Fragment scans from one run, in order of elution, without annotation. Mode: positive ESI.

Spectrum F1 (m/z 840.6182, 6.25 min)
mz,intensity
184.073,34
563.540,31
655.561,114
699.533,999
760.628,24
782.567,319

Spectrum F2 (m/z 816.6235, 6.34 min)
mz,intensity
184.074,139
629.548,37
630.553,41
631.554,343
675.533,172
758.566,999

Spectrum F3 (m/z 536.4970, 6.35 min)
mz,intensity
250.249,37
262.255,550
264.261,51
280.262,86
340.412,41
500.486,85
518.493,999

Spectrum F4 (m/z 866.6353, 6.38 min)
mz,intensity
184.073,100
681.581,999
725.541,31
808.582,985

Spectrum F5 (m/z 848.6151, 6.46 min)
mz,intensity
184.074,170
731.614,27
788.017,16
789.440,30
790.573,788
848.608,999

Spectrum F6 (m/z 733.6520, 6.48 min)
mz,intensity
125.000,41
184.074,999
185.077,465
186.078,213
715.602,91
731.270,47

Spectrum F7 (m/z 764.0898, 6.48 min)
mz,intensity
184.071,68
579.526,38
579.559,23
623.503,999

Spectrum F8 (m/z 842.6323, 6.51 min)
mz,intensity
184.074,96
655.565,29
656.563,40
657.573,363
701.546,226
784.583,999

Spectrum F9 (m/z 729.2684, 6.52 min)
mz,intensity
184.075,647
264.262,417
266.270,503
339.283,328
548.534,863
549.552,623
566.552,999
567.545,293
567.562,878
603.549,536

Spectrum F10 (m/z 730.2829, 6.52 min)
mz,intensity
184.072,855
337.283,296
339.287,254
340.390,999
533.493,509
550.547,396
551.483,324
567.546,274
575.500,258
589.516,559

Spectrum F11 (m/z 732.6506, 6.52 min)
mz,intensity
86.098,28
125.000,74
184.073,999
185.076,437
714.595,162
730.265,75

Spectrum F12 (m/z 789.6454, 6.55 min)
mz,intensity
184.073,85
603.532,101
604.536,999
605.548,198
649.507,51
731.602,270
772.592,22

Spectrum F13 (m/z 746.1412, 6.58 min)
mz,intensity
184.073,421
264.269,199
265.272,179
311.258,192
313.274,294
547.527,332
549.485,540
565.535,423
727.589,999
728.590,582

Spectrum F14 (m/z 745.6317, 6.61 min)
mz,intensity
184.074,387
185.077,65
264.268,120
265.270,97
535.525,51
546.521,57
547.527,296
564.535,63
565.538,355
727.591,999

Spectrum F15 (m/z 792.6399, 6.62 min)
mz,intensity
184.074,999
365.307,29
605.549,43
606.555,70
607.555,373
651.533,722
734.566,168
790.059,33

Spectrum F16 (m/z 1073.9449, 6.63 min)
mz,intensity
184.074,71
734.571,999
760.547,22
760.564,74
760.597,120
761.591,203
1073.950,206

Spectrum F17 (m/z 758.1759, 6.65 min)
mz,intensity
124.997,24
184.072,999
185.075,60
740.633,23
755.210,24

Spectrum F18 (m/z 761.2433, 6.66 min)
mz,intensity
86.098,39
125.000,89
184.073,999
185.076,229
496.339,23
759.155,62

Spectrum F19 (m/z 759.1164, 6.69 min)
mz,intensity
124.999,36
184.072,999
185.076,121
756.550,44
757.550,52

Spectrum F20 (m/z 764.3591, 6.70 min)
mz,intensity
184.073,999
185.076,487
186.076,484
187.081,107
623.502,177

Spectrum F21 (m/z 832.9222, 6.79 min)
mz,intensity
184.074,999
227.127,213
483.376,155
484.367,323
485.373,394
638.469,136
639.477,254
649.514,706
773.500,587
786.600,291

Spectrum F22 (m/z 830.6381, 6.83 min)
mz,intensity
184.074,36
227.128,66
415.229,30
467.369,46
483.364,171
637.466,89
645.584,75
651.531,82
653.457,46
830.627,999

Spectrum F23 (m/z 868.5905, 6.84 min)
mz,intensity
184.073,93
683.594,203
727.560,159
810.601,999

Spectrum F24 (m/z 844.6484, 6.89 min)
mz,intensity
184.073,125
659.594,49
703.563,235
786.598,999

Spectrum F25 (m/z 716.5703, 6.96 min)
mz,intensity
325.273,338
326.275,452
327.277,251
339.288,611
340.292,949
341.294,634
376.261,312
377.263,484
378.266,261
575.527,999

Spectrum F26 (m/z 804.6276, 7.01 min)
mz,intensity
184.073,154
414.305,29
415.311,23
605.538,23
619.566,52
653.546,24
663.566,53
746.604,999

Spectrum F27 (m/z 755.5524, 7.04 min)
mz,intensity
262.253,124
263.257,90
390.308,67
391.310,67
392.305,82
557.549,105
574.561,54
575.553,335
614.554,302
737.605,999

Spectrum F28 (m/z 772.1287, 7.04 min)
mz,intensity
124.999,35
184.074,933
185.077,123
504.334,36
592.565,432
610.571,810
629.544,148
630.549,999
631.556,590
746.590,53

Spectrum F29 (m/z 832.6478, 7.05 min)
mz,intensity
184.072,166
633.586,26
649.521,41
773.522,39
774.597,999

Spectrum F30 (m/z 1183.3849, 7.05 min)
mz,intensity
289.151,89
746.604,118
937.105,117
993.645,79
1120.357,373
1120.696,360
1173.252,90
1177.691,90
1178.050,93
1183.381,999

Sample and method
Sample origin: Mus musculus
Sample: time: 16 weeks of age; treatment: high-fat diet plus streptozotocin; material: dorsal root ganglia; strain: C57BL/6
Title: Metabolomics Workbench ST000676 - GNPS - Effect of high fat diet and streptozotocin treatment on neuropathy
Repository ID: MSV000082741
